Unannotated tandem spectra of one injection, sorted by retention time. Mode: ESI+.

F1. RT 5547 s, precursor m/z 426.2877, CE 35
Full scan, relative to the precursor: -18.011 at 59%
# above 50% of base peak
310.726,408.265
# 10-50%
175.114,203.057,246.986,297.908,309.276,316.188,329.387,336.175,396.408
# below 10%
245.216,343.089

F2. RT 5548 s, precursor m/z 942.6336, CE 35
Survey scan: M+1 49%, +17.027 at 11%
# above 50% of base peak
397.142,926.747
# 10-50%
291.214,335.110,336.417,469.256,475.545,559.057,601.374,662.397,740.843,794.270,838.581,853.575

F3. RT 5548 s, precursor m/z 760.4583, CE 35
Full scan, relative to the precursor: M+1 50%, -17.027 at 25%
# above 50% of base peak
743.134
# below 10%
263.290,416.939,639.150,742.028

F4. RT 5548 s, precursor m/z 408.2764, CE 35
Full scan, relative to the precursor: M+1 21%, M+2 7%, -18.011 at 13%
# above 50% of base peak
138.146,173.034,182.933,263.056,285.349,287.150,312.888,341.097,358.768,373.192
# 10-50%
213.844,217.194,265.151,374.095

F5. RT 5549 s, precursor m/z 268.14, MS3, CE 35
# above 50% of base peak
212.082
# below 10%
252.207

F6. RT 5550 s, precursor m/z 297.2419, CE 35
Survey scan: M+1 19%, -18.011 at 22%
# above 50% of base peak
279.206
# below 10%
239.020

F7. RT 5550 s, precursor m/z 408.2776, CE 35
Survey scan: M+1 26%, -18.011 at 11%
# above 50% of base peak
148.877,201.094,223.804,286.970,341.328,390.100,391.403
# 10-50%
236.060,315.978,355.110,367.346,377.221,383.712

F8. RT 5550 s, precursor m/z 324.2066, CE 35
# above 50% of base peak
268.164

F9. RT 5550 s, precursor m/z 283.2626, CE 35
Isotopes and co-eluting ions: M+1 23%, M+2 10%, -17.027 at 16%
# above 50% of base peak
265.291
# 10-50%
163.036,247.264
# below 10%
94.945,96.901,100.947,120.994,135.153,149.070,177.065,191.200,207.091,225.057

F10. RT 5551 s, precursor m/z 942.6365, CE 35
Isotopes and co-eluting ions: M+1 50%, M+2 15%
# above 50% of base peak
925.498
# 10-50%
309.131,441.675,529.529,881.807,926.588
# below 10%
290.844,292.325,616.135,643.050,844.746,907.261

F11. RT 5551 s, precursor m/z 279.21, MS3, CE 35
# above 50% of base peak
221.284,261.338
# 10-50%
123.000,147.171,165.033,169.140,183.093,237.226,243.178
# below 10%
108.912,116.722,134.976,187.142,203.179

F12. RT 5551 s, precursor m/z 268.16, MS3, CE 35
# above 50% of base peak
212.132
# below 10%
252.134

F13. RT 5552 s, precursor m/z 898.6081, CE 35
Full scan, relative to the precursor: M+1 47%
# above 50% of base peak
881.366
# 10-50%
305.317,334.818,353.426,387.321,474.998,573.348,643.278
# below 10%
291.253,440.850

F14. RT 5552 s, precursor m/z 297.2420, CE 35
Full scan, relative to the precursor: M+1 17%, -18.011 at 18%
# above 50% of base peak
279.164
# below 10%
239.137

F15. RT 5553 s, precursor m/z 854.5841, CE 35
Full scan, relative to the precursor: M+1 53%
# above 50% of base peak
837.386
# 10-50%
336.034,470.230,794.451,838.476
# below 10%
290.335,308.954,485.370,513.171,593.039,705.283,825.404

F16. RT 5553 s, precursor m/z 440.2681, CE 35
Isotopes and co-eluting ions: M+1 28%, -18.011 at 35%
# above 50% of base peak
422.348
# 10-50%
154.979,170.179,182.815,186.927,223.105,269.047,277.136,305.848,340.896,353.298,368.260,398.889
# below 10%
263.032

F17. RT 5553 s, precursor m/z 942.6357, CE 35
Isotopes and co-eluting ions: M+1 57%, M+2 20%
# above 50% of base peak
469.214,926.388
# 10-50%
389.457,511.584,521.488,574.486,634.913,794.646,925.446

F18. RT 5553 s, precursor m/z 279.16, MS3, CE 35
# above 50% of base peak
261.107
# 10-50%
108.778,119.019,139.097,146.991,165.161,168.872,175.142,209.300,221.257,237.215
# below 10%
105.234,133.007,203.099

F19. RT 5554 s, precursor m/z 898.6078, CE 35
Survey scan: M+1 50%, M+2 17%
# above 50% of base peak
881.316
# 10-50%
262.749,352.694,436.188
# below 10%
305.085,309.120,326.842,333.022,379.057,403.351,425.330,443.470,667.553,881.959

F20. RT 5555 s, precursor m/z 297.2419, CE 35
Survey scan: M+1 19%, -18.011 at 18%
# above 50% of base peak
279.237
# 10-50%
239.188
# below 10%
197.149,221.146

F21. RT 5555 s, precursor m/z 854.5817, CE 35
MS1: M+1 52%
# above 50% of base peak
837.326,838.362
# 10-50%
466.967
# below 10%
291.195,343.087,378.786,486.333,749.393,792.864,793.681

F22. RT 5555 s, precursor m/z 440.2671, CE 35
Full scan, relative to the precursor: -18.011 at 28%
# above 50% of base peak
353.273,422.467
# 10-50%
186.996,208.055,220.001,405.150,414.051

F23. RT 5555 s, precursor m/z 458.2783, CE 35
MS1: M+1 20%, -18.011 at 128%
# above 50% of base peak
386.824
# 10-50%
301.354,378.161,409.327,412.234,422.179,440.122,441.257,449.683
# below 10%
243.238,395.168,397.294,401.320,413.153

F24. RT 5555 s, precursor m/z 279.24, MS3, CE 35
# above 50% of base peak
221.179,261.290
# 10-50%
95.156,97.091,108.930,135.287,147.089,155.081,169.071,182.991,203.213,219.176,237.273,243.292

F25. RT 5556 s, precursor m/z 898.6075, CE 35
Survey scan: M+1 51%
# above 50% of base peak
881.427
# 10-50%
291.277
# below 10%
265.022,333.108,335.103,672.733,862.440

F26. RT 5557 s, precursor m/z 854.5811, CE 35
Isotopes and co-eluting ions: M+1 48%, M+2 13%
# above 50% of base peak
837.225,838.481
# 10-50%
335.988,343.358,353.118,469.996,529.310,552.856,555.955,593.349,660.884
# below 10%
423.172,485.403,732.446

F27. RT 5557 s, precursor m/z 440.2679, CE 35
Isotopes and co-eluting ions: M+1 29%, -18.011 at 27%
# above 50% of base peak
422.220
# 10-50%
147.069,217.074,281.237,372.968,404.897,421.423
# below 10%
181.208,195.197,233.162,330.164,353.401,369.651,382.350

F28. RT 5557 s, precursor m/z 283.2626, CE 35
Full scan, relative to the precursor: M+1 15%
# above 50% of base peak
247.291,265.192
# 10-50%
101.073,109.013,134.913,162.990,225.221
# below 10%
114.893,121.089,122.930,142.888,151.077,165.127,209.220

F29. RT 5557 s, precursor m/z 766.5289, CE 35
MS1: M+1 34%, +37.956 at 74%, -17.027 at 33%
# above 50% of base peak
749.333
# 10-50%
291.223
# below 10%
265.276,441.141,447.659,509.862,550.165,705.358

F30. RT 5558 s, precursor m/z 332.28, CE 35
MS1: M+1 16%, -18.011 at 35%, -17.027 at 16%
# above 50% of base peak
151.187,245.158,297.196,314.856
# 10-50%
209.238,221.003,283.283,295.998

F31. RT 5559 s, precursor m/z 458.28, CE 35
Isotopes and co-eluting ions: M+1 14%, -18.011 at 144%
# above 50% of base peak
386.819,440.376
# 10-50%
184.871,207.257,347.394,359.279,361.827,366.153,391.060,396.487,422.888,427.380,441.197,449.977

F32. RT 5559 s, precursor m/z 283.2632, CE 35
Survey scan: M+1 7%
# above 50% of base peak
247.138
# 10-50%
90.916,121.103,135.131,149.092,164.839,177.209,181.093,224.990,239.299,248.255
# below 10%
141.095,162.851,191.211

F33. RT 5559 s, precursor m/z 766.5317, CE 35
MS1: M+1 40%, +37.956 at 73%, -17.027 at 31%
# above 50% of base peak
749.435
# 10-50%
317.212,335.098,352.878,471.500,483.380,485.356
# below 10%
236.956,522.069,696.766

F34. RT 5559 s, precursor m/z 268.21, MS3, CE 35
# above 50% of base peak
212.146
# below 10%
252.191

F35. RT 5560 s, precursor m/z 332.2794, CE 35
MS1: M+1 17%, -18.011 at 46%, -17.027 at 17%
# above 50% of base peak
272.272,313.891,314.795
# 10-50%
123.020,207.183,221.202,257.118,261.307,283.129,286.336,287.056,291.957,300.734,308.139

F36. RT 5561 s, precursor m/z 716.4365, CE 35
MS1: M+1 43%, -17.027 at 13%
# above 50% of base peak
699.211
# 10-50%
595.442
# below 10%
680.672

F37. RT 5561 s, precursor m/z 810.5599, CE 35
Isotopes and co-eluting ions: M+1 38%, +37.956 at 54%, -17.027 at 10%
# above 50% of base peak
793.442
# 10-50%
480.828,555.430,705.278,764.483
# below 10%
335.037,350.829,489.020,774.550

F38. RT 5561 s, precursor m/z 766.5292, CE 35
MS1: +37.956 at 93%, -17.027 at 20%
# above 50% of base peak
749.446
# 10-50%
404.062,705.593
# below 10%
568.007

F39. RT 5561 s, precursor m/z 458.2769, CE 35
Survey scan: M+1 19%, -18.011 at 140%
# above 50% of base peak
440.063
# 10-50%
204.084,218.033,242.924,386.809,398.235,440.874,449.945
# below 10%
159.169,198.820,364.354,381.370,426.467,429.491

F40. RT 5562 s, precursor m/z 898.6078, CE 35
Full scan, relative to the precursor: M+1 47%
# above 50% of base peak
881.424,882.436
# 10-50%
277.119,442.036,485.180,528.700,838.270
# below 10%
292.108,334.838,353.220,379.079,408.121,423.067,752.349

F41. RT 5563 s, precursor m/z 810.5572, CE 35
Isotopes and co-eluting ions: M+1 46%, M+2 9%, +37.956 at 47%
# above 50% of base peak
793.391
# below 10%
279.018,309.135,423.071

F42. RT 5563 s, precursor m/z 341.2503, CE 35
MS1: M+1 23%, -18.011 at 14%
# above 50% of base peak
325.165
# below 10%
123.070,249.295

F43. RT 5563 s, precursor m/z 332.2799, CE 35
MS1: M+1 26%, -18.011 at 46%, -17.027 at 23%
# above 50% of base peak
279.272,314.374
# 10-50%
159.057,221.008,261.242,269.288,283.012,301.088,315.254
# below 10%
136.846,167.156,220.193,270.226,286.022

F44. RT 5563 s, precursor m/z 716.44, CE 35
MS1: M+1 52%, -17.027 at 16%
# above 50% of base peak
699.170
# 10-50%
471.478,595.074
# below 10%
305.355,339.386,355.140,372.936,397.446,401.153,531.099,564.816,655.343,663.545,699.889

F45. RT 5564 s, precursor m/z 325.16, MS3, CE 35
# above 50% of base peak
247.243,307.289
# 10-50%
157.200,251.343
# below 10%
101.035,121.250,154.947,168.911

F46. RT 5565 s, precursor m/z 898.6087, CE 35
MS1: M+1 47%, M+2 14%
# above 50% of base peak
881.382,882.460
# 10-50%
291.158
# below 10%
309.112,317.316,335.307,379.795,469.327,529.459,687.213,749.580,776.160,827.627,850.536

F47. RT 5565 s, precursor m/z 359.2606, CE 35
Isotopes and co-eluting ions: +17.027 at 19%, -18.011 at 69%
# above 50% of base peak
341.320
# 10-50%
247.197,251.282
# below 10%
265.160

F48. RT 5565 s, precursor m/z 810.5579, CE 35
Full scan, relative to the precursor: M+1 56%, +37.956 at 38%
# above 50% of base peak
793.577
# 10-50%
291.155,434.039,792.941
# below 10%
279.126,423.258,441.232,557.290,661.120,687.478

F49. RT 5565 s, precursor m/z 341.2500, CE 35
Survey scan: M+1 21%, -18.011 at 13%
# above 50% of base peak
323.360
# below 10%
173.106,191.117,211.151

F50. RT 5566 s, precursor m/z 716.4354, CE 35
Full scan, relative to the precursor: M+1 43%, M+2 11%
# above 50% of base peak
699.318
# 10-50%
373.398,595.354

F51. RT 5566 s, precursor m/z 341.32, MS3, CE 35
# above 50% of base peak
233.286
# 10-50%
107.049,120.967,135.606,145.096,159.032,170.814,186.945,231.318,241.390,247.625,250.588,251.337,283.205

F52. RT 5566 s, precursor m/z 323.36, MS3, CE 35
# above 50% of base peak
305.340
# 10-50%
121.047,155.035,165.263,167.239,168.978,183.147,225.472,245.065,247.477
# below 10%
146.794,149.111,241.353,297.482

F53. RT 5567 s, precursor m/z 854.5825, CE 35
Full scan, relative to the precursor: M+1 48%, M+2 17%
# above 50% of base peak
837.348
# below 10%
319.231,335.265,352.991,397.202,573.052

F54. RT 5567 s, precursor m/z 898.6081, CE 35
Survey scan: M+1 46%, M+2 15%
# above 50% of base peak
881.311,882.358
# below 10%
291.181,335.209,368.098,441.303,485.103,646.210

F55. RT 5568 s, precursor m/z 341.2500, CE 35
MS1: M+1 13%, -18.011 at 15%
# above 50% of base peak
323.368
# below 10%
143.002,173.082,247.294,295.301,305.371

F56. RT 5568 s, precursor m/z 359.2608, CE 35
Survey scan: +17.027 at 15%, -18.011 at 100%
# above 50% of base peak
341.282
# 10-50%
247.205,251.234,265.236

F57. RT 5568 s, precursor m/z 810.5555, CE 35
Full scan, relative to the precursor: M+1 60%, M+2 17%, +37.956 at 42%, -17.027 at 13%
# above 50% of base peak
299.265,793.581
# 10-50%
255.064,356.317,668.170,749.868,762.436,794.246

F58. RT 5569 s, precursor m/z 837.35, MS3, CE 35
# above 50% of base peak
353.195

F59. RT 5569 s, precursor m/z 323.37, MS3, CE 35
# above 50% of base peak
169.140,305.248
# 10-50%
131.082,155.023,157.331,173.006,183.132,211.180,231.184,245.432,247.196,321.513
# below 10%
117.191,167.243

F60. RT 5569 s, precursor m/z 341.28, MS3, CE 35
# above 50% of base peak
233.284,251.289,323.188
# 10-50%
107.069,123.098,134.910,159.104,177.212,179.114,187.211,205.329,229.285,231.300,247.307

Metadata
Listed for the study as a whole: food metagenome, blank sample
MS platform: LTQ-FT (Thermo Fisher Scientific)
Run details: organism: food metagenome; food: Liquid milk
Title: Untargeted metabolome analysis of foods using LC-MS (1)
